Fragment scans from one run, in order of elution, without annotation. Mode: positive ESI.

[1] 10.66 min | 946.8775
strong (>30%): 946.878
medium (5-30%): 88.113
weak (<5%): 575.509 577.527 601.519 603.535 604.539 605.548 629.544 642.926 643.925 643.948 644.938 885.795 886.802 902.832 929.838 943.870

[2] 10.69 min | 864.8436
strong (>30%): 563.503 565.518 577.519 591.534
medium (5-30%): 551.503 579.533 605.550
weak (<5%): 593.549 847.775 862.042

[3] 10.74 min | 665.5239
strong (>30%): 369.350 370.356
medium (5-30%): 370.327 370.345 630.534

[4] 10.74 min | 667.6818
strong (>30%): 369.352 370.355
weak (<5%): 135.117 147.117 149.132 161.132 175.148 233.226 243.211 244.215 259.242 287.273

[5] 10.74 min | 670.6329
strong (>30%): 370.356 371.358 372.361 670.631
medium (5-30%): 369.353 373.365 653.594
weak (<5%): 136.121 148.118 161.131 162.136 203.170 217.182 234.237 245.215

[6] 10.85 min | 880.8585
strong (>30%): 578.524 579.529 580.539 581.542 606.556 607.560
medium (5-30%): 551.502 577.519 605.549
weak (<5%): 609.575 863.799 878.014

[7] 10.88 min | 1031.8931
strong (>30%): 369.350 383.371 873.780 971.728 971.766 971.827
medium (5-30%): 257.219 579.518 579.542 579.566 603.526 749.559 871.743 871.787 873.820 936.564 936.588 1014.976

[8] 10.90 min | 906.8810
strong (>30%): 604.539 605.548 606.555 607.561
medium (5-30%): 577.516 579.535 603.531 608.573 609.575 633.579
weak (<5%): 576.504 578.518 632.579 889.820

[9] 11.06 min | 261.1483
strong (>30%): 98.976 159.031 160.036
medium (5-30%): 89.058 95.086 99.977 109.097 120.084 135.115 140.002 141.004 141.039 158.997 177.160 200.061 201.058 201.068 243.131

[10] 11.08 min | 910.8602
strong (>30%): 910.854
medium (5-30%): 580.543 581.544 607.562 608.563 609.570 637.597
weak (<5%): 577.515 579.525 605.552 610.569 610.600 611.561 633.589 635.591 636.603 637.631 907.987

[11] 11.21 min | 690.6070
strong (>30%): 369.352 690.616
medium (5-30%): 673.687
weak (<5%): 147.117 161.131

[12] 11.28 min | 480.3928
strong (>30%): 88.112 480.393
medium (5-30%): 89.115 463.391
weak (<5%): 84.083 90.117 223.060 281.050 344.932 372.963 403.373 414.273 445.385 463.128

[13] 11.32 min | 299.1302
strong (>30%): 130.937 187.001 243.063 299.133
medium (5-30%): 57.071 96.949 189.168 282.168
weak (<5%): 107.085 128.954 180.065 180.979 187.151

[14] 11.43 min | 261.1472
strong (>30%): 98.976
medium (5-30%): 99.979 140.003 141.004 141.041 156.982 158.996 159.033 159.996 160.006 160.035 200.055 201.024 201.057 201.069 226.148 242.971 244.136

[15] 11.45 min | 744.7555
strong (>30%): 727.738 744.761
medium (5-30%): 447.491 464.533
weak (<5%): 97.102 125.130 153.163 181.196 184.073 279.233 298.272 405.370 489.471 503.477 543.585 543.611 603.533 709.499

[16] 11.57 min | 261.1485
strong (>30%): 98.976 141.005
medium (5-30%): 99.979 140.003 141.039 156.985 158.995 159.032 159.999 160.036 177.073 201.061 201.089 219.048 219.127 226.188 242.969 244.203

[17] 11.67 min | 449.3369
strong (>30%): 59.064
medium (5-30%): 102.128 149.024 345.018 366.159 366.213 367.169 379.915 388.979 389.293 414.355 431.096
weak (<5%): 414.294 431.430

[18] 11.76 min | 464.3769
strong (>30%): 74.098 341.020 343.016 431.090 447.118 464.372
medium (5-30%): 88.113 147.067 149.022 207.030 223.063 342.014 355.076 381.184 429.072 429.093 447.364
weak (<5%): 149.066

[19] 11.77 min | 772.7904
strong (>30%): 475.523 755.764 772.789
medium (5-30%): 279.232
weak (<5%): 97.102 111.117 125.131 184.073 298.277 307.264 433.393 473.513 492.544 492.564 501.536 531.525 571.620 643.629

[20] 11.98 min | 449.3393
strong (>30%): 59.063
medium (5-30%): 343.011 414.349
weak (<5%): 193.130 223.059 264.092 283.179 307.176 345.015 348.168 348.199 367.192 386.359 414.266 431.079 433.085

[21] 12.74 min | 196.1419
strong (>30%): 113.951 154.977 196.144
medium (5-30%): 69.962 71.942 112.050 154.097
weak (<5%): 54.940 131.961 141.957 179.105

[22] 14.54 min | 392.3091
strong (>30%): 149.023 150.026
medium (5-30%): 167.034 168.037 280.162
weak (<5%): 57.073 71.087 113.132 262.151 279.159

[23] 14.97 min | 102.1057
strong (>30%): 60.047 60.083
medium (5-30%): 58.068 74.098
weak (<5%): 72.082

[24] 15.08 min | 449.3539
strong (>30%): 59.063
weak (<5%): 102.129 366.180

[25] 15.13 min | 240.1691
strong (>30%): 85.041 127.087
medium (5-30%): 149.024 180.978 198.089 198.123 240.169
weak (<5%): 84.082 114.031 156.043 156.076 157.132 164.079 177.055 181.097 198.160 223.116 223.163

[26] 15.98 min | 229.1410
strong (>30%): 55.059 64.982 111.043 127.086 127.954 128.038 128.952 129.051 150.067 159.110 168.976 169.097 170.968 187.106 187.142 187.989 211.123 211.136

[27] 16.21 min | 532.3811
strong (>30%): 329.215 515.414 532.386
medium (5-30%): 143.015 515.362
weak (<5%): 55.021 115.022 161.027 277.213 347.223 403.237

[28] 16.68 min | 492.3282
strong (>30%): 102.128
medium (5-30%): 363.172 419.235 475.295 492.324
weak (<5%): 60.084 251.047 307.107

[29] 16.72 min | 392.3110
strong (>30%): 149.023 150.026
medium (5-30%): 167.033 168.037 280.163
weak (<5%): 57.073 71.087 113.133 262.152 279.159

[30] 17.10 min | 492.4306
strong (>30%): 102.128
medium (5-30%): 363.172 419.235 475.297
weak (<5%): 60.083 251.048 307.109

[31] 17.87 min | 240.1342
strong (>30%): 127.086 240.134
medium (5-30%): 85.041 149.022 198.087
weak (<5%): 84.082 114.029 115.015 138.967 156.074 157.978 163.071 164.080 177.055 198.125 198.158 198.896 223.115

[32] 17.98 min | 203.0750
strong (>30%): 82.999 101.008 143.054
medium (5-30%): 101.950 102.093 111.004 143.017 161.066 161.969
weak (<5%): 60.048 102.968 115.050 123.079 125.029 161.099 185.079 186.077 186.110

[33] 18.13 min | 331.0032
strong (>30%): 98.985 149.024 176.988 252.996 314.146 331.001
medium (5-30%): 80.975 91.054 92.059 150.025 174.990 205.086 206.092 240.074 254.996 270.947 270.985 312.916

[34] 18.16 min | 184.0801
strong (>30%): 82.999 101.010 124.025 143.055
medium (5-30%): 101.108 184.084
weak (<5%): 84.081 100.046 101.951 111.004 125.043 142.043 142.098 142.974 143.019 161.065

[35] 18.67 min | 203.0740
strong (>30%): 82.999 101.009 143.055
medium (5-30%): 60.046 101.951 101.972 102.092 111.004 143.020 151.076 161.097 161.965
weak (<5%): 102.128 102.971 123.077 142.975 162.006 170.105

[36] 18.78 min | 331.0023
strong (>30%): 91.054 98.984 149.023 176.989 252.997 314.149 331.004
medium (5-30%): 92.057 150.027 174.990 205.083 206.088 254.996 270.911 270.954 271.017 272.928 312.904

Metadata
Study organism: Homo sapiens
Dataset: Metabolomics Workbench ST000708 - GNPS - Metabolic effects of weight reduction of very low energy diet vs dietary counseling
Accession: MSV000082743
